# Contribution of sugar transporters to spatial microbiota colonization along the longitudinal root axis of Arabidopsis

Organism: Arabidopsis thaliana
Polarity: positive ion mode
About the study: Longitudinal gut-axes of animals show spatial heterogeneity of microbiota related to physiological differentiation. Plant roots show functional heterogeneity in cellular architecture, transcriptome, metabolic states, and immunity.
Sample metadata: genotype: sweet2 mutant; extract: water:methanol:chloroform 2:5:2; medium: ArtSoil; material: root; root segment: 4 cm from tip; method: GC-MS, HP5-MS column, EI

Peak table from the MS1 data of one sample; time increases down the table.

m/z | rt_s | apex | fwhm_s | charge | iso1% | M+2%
163.0 | 308 | 9.1e3 | 1 | - | - | -
165.0 | 308 | 1.2e3 | 3 | - | - | -
144.0 | 308 | 2.1e3 | 2 | - | - | -
89.0 | 308 | 7.3e3 | 2 | - | - | -
160.0 | 308 | 2.7e3 | 1 | - | - | -
161.0 | 308 | 1.6e3 | 2 | - | - | -
141.0 | 309 | 5.9e3 | 1 | - | - | -
102.0 | 309 | 5.2e3 | 2 | - | - | -
68.0 | 309 | 2.2e3 | 2 | - | - | -
158.0 | 309 | 1.7e3 | 1 | - | - | -
125.0 | 309 | 1.5e3 | 2 | - | - | -
175.0 | 309 | 1.4e3 | 1 | - | - | -
121.9 | 309 | 1.3e3 | 2 | - | - | -
117.0 | 309 | 8.7e3 | 2 | - | - | -
115.0 | 309 | 8.2e3 | 2 | - | - | -
121.0 | 309 | 7.4e3 | 1 | - | - | -
99.0 | 309 | 7.2e3 | 2 | - | - | -
96.6 | 309 | 5.5e3 | 1 | - | - | -
139.0 | 309 | 5.0e3 | 1 | - | - | -
123.0 | 309 | 3.6e3 | 1 | - | - | -
120.0 | 309 | 2.7e3 | 2 | - | - | -
159.0 | 309 | 2.2e3 | 2 | - | - | -
114.0 | 309 | 2.2e3 | 3 | - | - | -
83.0 | 309 | 2.1e3 | 4 | - | - | -
164.0 | 309 | 1.9e3 | 3 | - | - | -
237.0 | 309 | 1.9e3 | 1 | 1 | 26 | -
98.1 | 310 | 5.0e3 | 3 | - | - | -
160.0 | 312 | 1.3e3 | 2 | - | - | -
144.0 | 312 | 1.8e3 | 2 | - | - | -
142.0 | 312 | 2.0e3 | 2 | - | - | -
235.0 | 313 | 3.2e3 | 1 | 1 | 22 | -
221.1 | 313 | 5.4e3 | 1 | 1 | 24 | -
223.0 | 314 | 2.0e3 | 1 | - | - | -
92.0 | 315 | 3.1e3 | 2 | - | - | -
168.9 | 315 | 1.2e3 | 1 | - | - | -
173.0 | 315 | 4.0e3 | 1 | 1 | 20 | -
117.0 | 316 | 1.1e4 | 2 | - | - | -
105.0 | 316 | 7.1e3 | 2 | - | - | -
205.0 | 317 | 1.5e3 | 1 | - | - | -
85.1 | 317 | 9.2e3 | 2 | - | - | -
99.1 | 317 | 2.3e3 | 2 | - | - | -
189.0 | 319 | 2.2e3 | 2 | - | - | -
204.0 | 319 | 4.2e3 | 1 | - | - | -
129.0 | 320 | 1.8e3 | 3 | - | - | -
160.0 | 320 | 3.6e3 | 2 | - | - | -
161.0 | 320 | 1.2e3 | 2 | - | - | -
116.0 | 320 | 6.5e3 | 1 | - | - | -
62.0 | 320 | 3.9e3 | 1 | - | - | -
97.0 | 320 | 8.7e3 | 1 | - | - | -
112.0 | 320 | 8.4e3 | 1 | - | - | -
92.0 | 320 | 6.3e3 | 1 | - | - | -
198.0 | 320 | 6.3e3 | 1 | - | - | -
228.1 | 320 | 3.3e3 | 1 | - | - | -
66.9 | 320 | 2.9e3 | 3 | - | - | -
220.0 | 320 | 1.7e3 | 1 | - | - | -
137.0 | 322 | 1.1e4 | 1 | 1 | 13 | -
105.0 | 322 | 9.0e3 | 2 | - | - | -
124.0 | 322 | 6.4e3 | 1 | - | - | -
111.0 | 322 | 4.3e3 | 2 | - | - | -
102.0 | 322 | 4.2e3 | 2 | - | - | -
114.0 | 322 | 2.6e3 | 2 | - | - | -
170.0 | 322 | 1.9e3 | 1 | - | - | -
117.0 | 322 | 9.8e3 | 3 | - | - | -
61.0 | 322 | 9.2e3 | 2 | - | - | -
87.0 | 322 | 8.4e3 | 2 | - | - | -
231.0 | 322 | 6.3e3 | 1 | 1 | 13 | -
181.0 | 322 | 4.4e3 | 1 | - | - | -
122.0 | 322 | 1.7e3 | 1 | - | - | -
94.0 | 322 | 1.4e3 | 2 | - | - | -
228.0 | 323 | 1.9e3 | 1 | - | - | -
115.0 | 323 | 4.6e3 | 4 | - | - | -
150.0 | 323 | 4.2e3 | 3 | - | - | -
101.0 | 324 | 4.7e3 | 8 | - | - | -
251.0 | 324 | 4.0e3 | 1 | 1 | 27 | 24
249.0 | 324 | 9.0e3 | 1 | 1 | 25 | -
267.0 | 324 | 3.4e3 | 1 | 1 | 21 | 15
125.0 | 324 | 2.5e3 | 1 | - | - | -
178.9 | 324 | 1.7e3 | 2 | - | - | -
162.9 | 324 | 1.6e3 | 1 | - | - | -
234.9 | 324 | 1.4e3 | 1 | - | - | -
202.9 | 324 | 1.3e3 | 1 | - | - | -
159.1 | 325 | 6.2e3 | 2 | - | - | -
193.0 | 325 | 5.3e3 | 3 | 1 | 19 | 12
174.0 | 325 | 5.0e3 | 1 | - | - | -
95.0 | 325 | 3.2e3 | 2 | - | - | -
247.0 | 325 | 2.6e3 | 1 | 1 | 26 | -
161.0 | 325 | 2.4e3 | 2 | - | - | -
145.0 | 325 | 1.9e3 | 3 | - | - | -
285.0 | 325 | 1.5e3 | 1 | - | - | -
160.0 | 325 | 6.3e3 | 1 | - | - | -
140.0 | 325 | 3.1e3 | 2 | - | - | -
129.0 | 325 | 1.2e3 | 3 | - | - | -
89.0 | 328 | 9.0e3 | 1 | - | - | -
119.0 | 329 | 4.4e3 | 2 | - | - | -
121.0 | 330 | 1.8e3 | 1 | - | - | -
84.1 | 331 | 9.2e3 | 2 | - | - | -
99.1 | 331 | 6.8e3 | 1 | - | - | -
142.1 | 331 | 7.3e3 | 1 | - | - | -
98.1 | 331 | 6.0e3 | 1 | - | - | -
112.1 | 331 | 2.9e3 | 1 | - | - | -
81.0 | 331 | 1.0e4 | 1 | 1 | 11 | -
170.0 | 331 | 2.4e3 | 1 | - | - | -
125.0 | 331 | 1.5e3 | 1 | - | - | -
235.1 | 332 | 4.9e3 | 1 | - | - | -
111.0 | 332 | 1.8e3 | 2 | - | - | -
236.0 | 332 | 1.4e3 | 1 | - | - | -
160.9 | 332 | 1.5e3 | 2 | - | - | -
66.9 | 332 | 2.5e3 | 12 | - | - | -
120.0 | 334 | 1.5e3 | 6 | - | - | -
128.0 | 335 | 7.8e3 | 2 | - | - | -
83.0 | 335 | 2.8e3 | 2 | - | - | -
251.0 | 335 | 1.6e3 | 1 | 1 | 25 | -
129.0 | 335 | 1.7e3 | 2 | - | - | -
95.0 | 336 | 2.1e3 | 2 | - | - | -
209.0 | 337 | 2.1e3 | 2 | 1 | 15 | -
248.0 | 337 | 1.3e3 | 1 | - | - | -
221.0 | 338 | 1.5e3 | 2 | 1 | 16 | -
265.0 | 338 | 7.8e3 | 1 | - | - | -
191.0 | 338 | 6.0e3 | 3 | 1 | 24 | -
192.9 | 338 | 2.9e3 | 2 | 1 | 23 | 14
251.0 | 338 | 2.0e3 | 1 | 1 | 25 | -
124.9 | 338 | 1.8e3 | 1 | - | - | -
157.0 | 338 | 1.8e3 | 2 | - | - | -
205.0 | 338 | 1.8e3 | 1 | - | - | -
249.0 | 338 | 6.5e3 | 2 | 1 | 22 | -
266.0 | 338 | 2.7e3 | 1 | - | - | -
129.0 | 338 | 2.0e3 | 3 | - | - | -
267.0 | 338 | 2.0e3 | 1 | 1 | 31 | 25
176.9 | 338 | 1.5e3 | 2 | - | - | -
178.9 | 338 | 1.2e3 | 2 | - | - | -
66.9 | 339 | 2.6e3 | 14 | - | - | -
306.9 | 339 | 1.2e3 | 2 | - | - | -
84.1 | 340 | 5.3e3 | 2 | - | - | -
98.1 | 340 | 4.2e3 | 1 | - | - | -
99.1 | 340 | 2.4e3 | 2 | - | - | -
112.1 | 340 | 2.1e3 | 1 | - | - | -
119.0 | 340 | 8.5e3 | 1 | 1 | 17 | 9
159.9 | 343 | 1.3e3 | 2 | - | - | -
85.1 | 343 | 8.0e3 | 2 | - | - | -
84.1 | 343 | 4.2e3 | 2 | - | - | -
155.0 | 344 | 1.6e3 | 1 | - | - | -
163.0 | 344 | 1.4e3 | 1 | - | - | -
192.9 | 344 | 1.3e3 | 2 | - | - | -
137.0 | 344 | 1.2e3 | 1 | - | - | -
167.0 | 345 | 1.8e3 | 1 | - | - | -
156.1 | 345 | 1.2e3 | 2 | - | - | -
113.1 | 345 | 8.7e3 | 2 | 1 | 14 | -
112.1 | 345 | 5.3e3 | 2 | - | - | -
111.0 | 348 | 1.3e3 | 2 | - | - | -
163.9 | 348 | 1.2e3 | 1 | - | - | -
99.1 | 348 | 8.1e3 | 2 | - | - | -
98.0 | 348 | 5.7e3 | 2 | - | - | -
87.1 | 348 | 5.3e3 | 2 | - | - | -
129.1 | 348 | 4.0e3 | 2 | - | - | -
83.0 | 348 | 2.7e3 | 2 | - | - | -
214.0 | 348 | 2.3e3 | 1 | 1 | 17 | -
116.0 | 348 | 2.2e3 | 6 | - | - | -
190.0 | 349 | 2.3e3 | 3 | - | - | -
163.0 | 350 | 1.9e3 | 1 | - | - | -
251.0 | 350 | 3.8e3 | 1 | 1 | 8 | -
146.1 | 351 | 5.5e3 | 4 | - | - | -
136.0 | 351 | 6.7e3 | 2 | 1 | 14 | 7
150.0 | 351 | 5.6e3 | 2 | - | - | -
151.0 | 351 | 2.6e3 | 2 | - | - | -
175.1 | 352 | 8.7e3 | 1 | 1 | 19 | 8
142.0 | 352 | 1.3e3 | 2 | - | - | -
160.0 | 352 | 3.0e3 | 1 | - | - | -
129.0 | 352 | 2.2e3 | 2 | - | - | -
115.0 | 352 | 4.2e3 | 2 | - | - | -
219.1 | 352 | 3.5e3 | 1 | 1 | 24 | -
179.0 | 354 | 1.8e3 | 2 | - | - | -
197.0 | 356 | 3.4e3 | 1 | 1 | 13 | -
119.9 | 356 | 3.4e3 | 1 | - | - | -
241.0 | 356 | 3.2e3 | 1 | 1 | 20 | -
83.0 | 356 | 3.5e3 | 2 | - | - | -
66.9 | 356 | 3.1e3 | 11 | - | - | -
136.0 | 356 | 8.4e3 | 2 | - | - | -
97.0 | 356 | 5.6e3 | 2 | - | - | -
95.0 | 356 | 2.6e3 | 2 | - | - | -
92.0 | 356 | 2.2e3 | 2 | - | - | -
65.0 | 356 | 1.9e3 | 2 | - | - | -
99.0 | 356 | 1.9e3 | 2 | - | - | -
82.0 | 356 | 1.6e3 | 2 | - | - | -
137.0 | 357 | 3.6e3 | 1 | - | - | -
138.0 | 357 | 1.9e3 | 1 | - | - | -
181.0 | 357 | 4.5e3 | 2 | 1 | 15 | -
112.0 | 357 | 2.4e3 | 2 | - | - | -
140.0 | 357 | 1.9e3 | 3 | - | - | -
139.0 | 357 | 1.6e3 | 2 | - | - | -
146.1 | 357 | 5.4e3 | 2 | - | - | -
133.0 | 358 | 8.9e3 | 2 | - | - | -
193.0 | 358 | 7.1e3 | 1 | 1 | 18 | 15
189.0 | 358 | 7.0e3 | 1 | 1 | 18 | -
247.0 | 358 | 6.2e3 | 1 | 1 | 29 | -
263.0 | 358 | 4.5e3 | 1 | - | - | -
280.0 | 358 | 4.1e3 | 1 | - | - | -
281.0 | 358 | 3.6e3 | 2 | 1 | 20 | -
265.0 | 358 | 3.5e3 | 1 | - | - | -
205.0 | 358 | 2.4e3 | 1 | - | - | -
249.0 | 358 | 2.1e3 | 2 | - | - | -
